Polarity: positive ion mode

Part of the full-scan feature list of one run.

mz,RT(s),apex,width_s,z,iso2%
414.012,145,9.3e1,3,-,-
568.171,145,8.7e1,3,-,-
163.043,145,6.6e1,3,-,-
117.038,145,6.6e1,3,-,-
183.971,145,5.5e1,3,-,-
197.049,145,7.7e1,3,-,-
358.091,146,3.7e1,4,-,-
303.996,146,5.5e1,4,-,-
397.026,146,4.6e1,3,-,-
396.022,146,4.2e1,4,-,-
343.042,147,6.3e1,3,-,-
322.113,147,1.1e2,2,-,-
143.036,147,6.8e1,3,-,-
247.128,148,7.8e1,3,-,-
111.042,148,4.4e1,3,-,-
391.087,149,3.5e1,2,-,-
141.961,150,9.2e1,23,-,-
186.955,151,4.2e1,4,-,-
311.073,151,1.2e2,3,-,-
327.049,151,1.1e2,3,-,-
313.054,151,6.3e1,3,-,-
111.021,152,3.3e1,8,-,-
109.029,152,5.6e1,3,-,-
385.105,153,7.5e1,4,1,-
454.173,153,6.1e1,2,-,-
149.060,154,4.9e1,3,-,-
121.085,154,9.0e1,2,-,-
485.211,154,6.5e1,3,-,-
186.960,154,6.1e1,12,-,-
236.129,154,3.4e1,2,-,-
130.969,156,8.2e1,9,-,-
130.008,156,3.9e1,22,-,-
358.090,158,6.7e1,4,-,-
158.081,158,1.3e2,5,-,-
341.046,158,5.6e1,3,-,-
686.080,159,8.8e1,2,-,-
657.123,159,6.3e1,2,-,-
195.121,160,3.8e1,6,-,-
252.075,160,3.5e1,3,-,-
162.056,161,5.8e1,2,-,-
